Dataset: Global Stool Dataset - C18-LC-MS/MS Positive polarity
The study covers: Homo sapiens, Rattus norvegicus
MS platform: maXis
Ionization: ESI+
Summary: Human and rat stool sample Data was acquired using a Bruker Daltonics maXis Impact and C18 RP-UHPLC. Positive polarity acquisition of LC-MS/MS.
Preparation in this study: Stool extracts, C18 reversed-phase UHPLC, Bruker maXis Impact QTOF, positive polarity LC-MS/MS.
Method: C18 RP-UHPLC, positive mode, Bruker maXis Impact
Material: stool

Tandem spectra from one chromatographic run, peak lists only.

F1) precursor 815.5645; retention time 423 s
strong (>30%): 355.263 371.258 373.274
medium (5-30%): 337.253 353.249 356.266 372.260 374.277

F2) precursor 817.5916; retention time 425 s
strong (>30%): 355.269 356.269 373.277 374.278
medium (5-30%): 213.164 245.154 319.242 337.253 338.256 355.886 357.270 375.280 391.284
weak (<5%): 159.117 247.168 259.169

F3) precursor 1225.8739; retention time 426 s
strong (>30%): 355.266 356.268 373.278 374.279 817.586
medium (5-30%): 375.280 391.285 392.288 781.562 799.573 800.575 818.589 819.589
weak (<5%): 337.252 357.269

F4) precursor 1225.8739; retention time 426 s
strong (>30%): 355.266 356.268 373.278 374.279 817.586 818.588
medium (5-30%): 375.280 391.285 781.562 799.573 800.576 819.589
weak (<5%): 337.252 357.269 392.288

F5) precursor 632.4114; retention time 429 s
strong (>30%): 355.263 356.266 447.241 465.251
medium (5-30%): 357.271 373.273 429.230 448.243 466.257 483.261
weak (<5%): 337.253 374.280

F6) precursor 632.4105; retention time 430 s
strong (>30%): 355.263 356.264 447.241 465.251
medium (5-30%): 337.252 357.266 373.274 448.245 466.255 483.265
weak (<5%): 159.118 213.164 319.241 429.232

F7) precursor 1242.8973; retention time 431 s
strong (>30%): 355.263 373.273 426.321 427.324 817.582
medium (5-30%): 356.266 374.277 391.283 431.275 799.570 818.584 819.589 834.608 839.564
weak (<5%): 375.279 392.287 428.324

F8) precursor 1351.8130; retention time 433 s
strong (>30%): 423.362 441.371 442.375
medium (5-30%): 129.054 141.019 147.065 159.027 163.060 177.038 203.179 217.194 221.191 305.084 323.097 405.350 424.363 425.369 599.393 600.398 617.401 635.414 797.467

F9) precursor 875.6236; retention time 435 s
strong (>30%): 355.263 373.272 413.304 414.307 431.314
medium (5-30%): 337.253 356.267 374.277 395.296 415.311 417.333 432.313 470.351
weak (<5%): 399.325 450.320 464.308 470.375 472.306

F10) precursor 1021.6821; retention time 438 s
strong (>30%): 383.330 401.341 402.342 419.353
medium (5-30%): 355.263 365.318 373.272 384.333 403.349 420.356 437.360 559.360 577.371
weak (<5%): 201.163 356.266 374.276 385.339 560.368 578.374

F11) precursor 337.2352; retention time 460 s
strong (>30%): 337.233
medium (5-30%): 91.050 95.088 105.070 107.085 121.071 132.082 133.099 147.113 150.136 159.131 171.120 177.055 182.124 185.054 188.100 192.104 200.236 217.102 263.031 311.164 321.253

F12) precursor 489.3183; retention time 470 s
strong (>30%): 489.321
medium (5-30%): 104.108 107.086 131.084 150.102 165.085 176.096 191.106 201.168 207.115 212.120 216.187 234.117 247.168 255.215 320.254 323.186 357.344 373.342 387.086 405.216 433.217

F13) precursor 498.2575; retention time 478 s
strong (>30%): 195.003
medium (5-30%): 107.051 107.090 123.115 138.091 140.071 162.135 195.050 201.129 233.161 268.901 279.044 298.158 300.138 304.261 305.265 336.131 358.156 363.255 398.262 481.124 498.254

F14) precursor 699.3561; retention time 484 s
strong (>30%): 699.354
medium (5-30%): 277.139 337.233 358.669 537.303
weak (<5%): 127.037 213.176 228.158 245.042 263.140 285.046 321.141 355.269 358.165 359.161 361.282 362.270 365.203 371.209 421.122 461.661 538.310

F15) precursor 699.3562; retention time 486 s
strong (>30%): 699.355
medium (5-30%): 124.993 133.100 185.173 254.142 275.698 281.294 302.180 309.078 353.198 357.199 372.210 383.279 391.245 395.721 398.253 403.180 419.220 431.353 436.076 537.302 538.308

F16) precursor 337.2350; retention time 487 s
strong (>30%): 337.234
medium (5-30%): 107.047 119.084 121.027 123.113 140.001 146.106 161.099 190.985 195.064 201.176 223.002 224.045 245.070 246.300 276.223 294.275 295.200 300.114 310.253 323.218 335.213

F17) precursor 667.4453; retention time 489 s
strong (>30%): 353.218
medium (5-30%): 337.231 354.219 355.221 371.209
weak (<5%): 259.118

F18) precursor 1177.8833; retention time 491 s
strong (>30%): 357.283 358.284 375.290
medium (5-30%): 339.268 359.285 376.293
weak (<5%): 393.300 785.593

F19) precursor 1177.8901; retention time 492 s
strong (>30%): 357.286 358.285 375.291
medium (5-30%): 339.269 357.903 359.286 376.293 393.300 785.594 786.597
weak (<5%): 243.211 340.271

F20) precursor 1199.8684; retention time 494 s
strong (>30%): 415.283
medium (5-30%): 357.279 416.286 433.293
weak (<5%): 417.289 434.295

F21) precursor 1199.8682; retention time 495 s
strong (>30%): 415.283
medium (5-30%): 357.279 416.285 433.292
weak (<5%): 417.288

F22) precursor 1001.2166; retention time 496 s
strong (>30%): 357.279 358.281 415.282
medium (5-30%): 359.286 416.285 431.249 433.293 449.259 787.515 788.523 805.527 806.534 841.550
weak (<5%): 823.540

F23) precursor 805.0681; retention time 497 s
strong (>30%): 357.278 415.282
medium (5-30%): 358.280 416.285 431.246 432.251 433.291 449.256 450.262
weak (<5%): 195.138 215.180 355.260 434.287 451.265 467.271 787.523

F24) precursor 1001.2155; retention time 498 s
strong (>30%): 357.279 415.281
medium (5-30%): 358.281 359.284 416.285 431.246 433.289 449.258 787.514 805.525 806.532 823.542 841.551
weak (<5%): 788.522

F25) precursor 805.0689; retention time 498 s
strong (>30%): 357.278 415.283
medium (5-30%): 358.281 416.284 431.246 433.292 449.257 450.260
weak (<5%): 275.200 434.295

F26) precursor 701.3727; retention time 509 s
strong (>30%): 701.371
medium (5-30%): 359.168 359.680 539.319
weak (<5%): 121.103 156.035 200.045 237.055 247.240 278.145 282.281 321.048 347.090 360.169 361.168 362.261 365.109 421.131 458.175 540.321 698.854 699.370

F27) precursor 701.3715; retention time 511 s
strong (>30%): 701.372
medium (5-30%): 359.172 539.317
weak (<5%): 156.035 165.089 184.070 191.044 219.055 228.055 263.240 272.962 278.143 347.096 359.672 360.176 365.104 378.207 399.177 421.129 540.319 541.322 698.361

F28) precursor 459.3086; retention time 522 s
strong (>30%): 459.308
medium (5-30%): 136.981 140.081 173.139 191.032 206.115 260.147 275.196 285.250 405.344 450.763
weak (<5%): 121.101 146.072 168.120 195.112 201.008 202.137 280.151 284.302 293.188 351.820 456.306

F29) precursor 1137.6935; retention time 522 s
strong (>30%): 701.371 702.374
medium (5-30%): 703.376
weak (<5%): 263.235

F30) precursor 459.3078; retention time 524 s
strong (>30%): 459.313
medium (5-30%): 140.071 147.112 149.008 149.132 155.010 163.152 184.123 221.180 222.142 243.172 282.276 283.288 284.283 307.168 329.167 338.292 340.221 359.259 364.148 367.078 447.802
